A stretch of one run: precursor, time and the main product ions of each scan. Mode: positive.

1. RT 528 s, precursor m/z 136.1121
strong (>30%): 136.112
weak (<5%): 121.089

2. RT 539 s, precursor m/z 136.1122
strong (>30%): 136.112
weak (<5%): 121.089

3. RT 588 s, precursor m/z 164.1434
strong (>30%): 123.092 164.143
weak (<5%): 122.096 124.095

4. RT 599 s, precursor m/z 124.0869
strong (>30%): 124.087
medium (5-30%): 82.065

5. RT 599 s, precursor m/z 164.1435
strong (>30%): 123.092 164.143
medium (5-30%): 124.095
weak (<5%): 122.096

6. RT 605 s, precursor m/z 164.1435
strong (>30%): 123.092 164.143
weak (<5%): 122.096 124.087 124.095

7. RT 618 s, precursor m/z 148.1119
strong (>30%): 123.964
medium (5-30%): 64.927 105.954 124.968 148.112

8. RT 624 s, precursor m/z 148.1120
strong (>30%): 123.964 148.112
medium (5-30%): 64.927 124.968
weak (<5%): 105.953

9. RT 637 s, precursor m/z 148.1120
strong (>30%): 123.964 148.112
medium (5-30%): 64.927 105.954 124.968

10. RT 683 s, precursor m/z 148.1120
strong (>30%): 123.964 148.112
medium (5-30%): 64.927 105.954 124.968

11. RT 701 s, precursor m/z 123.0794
strong (>30%): 79.054 82.065 83.060

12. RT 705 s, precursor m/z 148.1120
strong (>30%): 123.964 148.112
medium (5-30%): 64.927 105.954 124.968

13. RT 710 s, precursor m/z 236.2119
strong (>30%): 236.212
medium (5-30%): 166.159
weak (<5%): 75.996 87.016 96.888 110.934 122.019 131.953

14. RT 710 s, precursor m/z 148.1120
strong (>30%): 123.964 148.112
medium (5-30%): 64.927 105.954 124.968

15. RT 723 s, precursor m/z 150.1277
strong (>30%): 150.128
medium (5-30%): 128.019
weak (<5%): 87.004 98.014 100.024 105.003 112.967 113.964 135.104 146.030

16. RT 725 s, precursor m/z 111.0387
strong (>30%): 88.004 97.010
medium (5-30%): 87.004 89.002 98.007 100.011 106.015
weak (<5%): 57.060

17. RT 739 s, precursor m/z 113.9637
strong (>30%): 71.029 80.034 91.001
medium (5-30%): 72.937 90.948 91.999 94.045 100.006 100.024
weak (<5%): 69.033

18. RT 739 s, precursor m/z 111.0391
strong (>30%): 87.004 96.009
medium (5-30%): 70.040 72.937 88.004 97.009
weak (<5%): 77.999 89.002 98.007 99.013

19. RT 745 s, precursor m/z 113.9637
strong (>30%): 71.029 72.937 80.034 91.001
medium (5-30%): 62.024 90.948 91.999 94.045 100.006 113.964

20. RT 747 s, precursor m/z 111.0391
strong (>30%): 87.004
medium (5-30%): 88.004 96.009 97.009
weak (<5%): 70.040 72.937 88.023 90.948 97.029 99.013

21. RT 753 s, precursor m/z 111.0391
strong (>30%): 87.004
medium (5-30%): 88.004 96.009 97.010
weak (<5%): 70.040 70.958 72.937 77.999 90.948 99.014

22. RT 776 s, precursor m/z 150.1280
strong (>30%): 150.128
medium (5-30%): 68.963 86.973 87.004 109.989 113.964 127.999 128.019 131.975 140.951

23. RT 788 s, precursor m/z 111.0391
strong (>30%): 87.004
medium (5-30%): 72.937 77.999 88.004 96.009 97.009
weak (<5%): 56.965 70.942 70.958 88.023

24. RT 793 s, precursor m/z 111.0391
strong (>30%): 87.004
medium (5-30%): 56.965 88.004 88.023 96.009 97.009
weak (<5%): 70.942 70.958 72.937 77.999

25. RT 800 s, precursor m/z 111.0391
strong (>30%): 87.004
medium (5-30%): 56.965 70.942 88.004 88.023 96.009 97.009
weak (<5%): 70.958 72.937 97.028

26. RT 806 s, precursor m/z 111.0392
strong (>30%): 87.004
medium (5-30%): 56.965 70.942 70.958 88.004 88.023 96.009 97.009 97.028
weak (<5%): 72.937

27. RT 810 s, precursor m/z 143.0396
strong (>30%): 79.018 84.960 88.023 120.024
medium (5-30%): 56.965 60.958 70.013 97.008 102.970 118.967

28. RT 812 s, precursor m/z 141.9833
strong (>30%): 118.967 120.024
medium (5-30%): 59.931 60.958 72.937 97.008 100.024 113.964 118.035 141.984

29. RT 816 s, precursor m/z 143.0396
strong (>30%): 84.960 120.024
medium (5-30%): 60.958 79.018 97.008 102.013 102.970 118.967 120.965
weak (<5%): 113.964

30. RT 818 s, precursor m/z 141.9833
strong (>30%): 118.967 120.024
medium (5-30%): 59.931 60.958 72.937 79.018 88.023 100.024 113.964 141.983

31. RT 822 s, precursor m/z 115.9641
strong (>30%): 56.965
medium (5-30%): 70.065 74.938 92.948 115.964
weak (<5%): 57.935 72.937 97.991

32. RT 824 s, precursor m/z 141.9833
strong (>30%): 118.967 120.024
medium (5-30%): 59.931 60.958 72.937 100.024 113.964 118.035 131.974 141.983

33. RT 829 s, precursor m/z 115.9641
strong (>30%): 56.965
medium (5-30%): 70.065 74.938 92.948 115.964
weak (<5%): 55.935 57.935 72.937 97.991

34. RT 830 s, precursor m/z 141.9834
strong (>30%): 118.967 120.024
medium (5-30%): 59.930 72.937 100.024 100.957 113.964 116.972 131.974 141.983

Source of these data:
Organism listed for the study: Mammalia
MS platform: Q Exactive
Sample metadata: material: in vitro digested food; method: LC-MS/MS, Q Exactive, DDA; extract: 50% methanol
Dataset: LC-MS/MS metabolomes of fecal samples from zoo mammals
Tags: Feces
Repository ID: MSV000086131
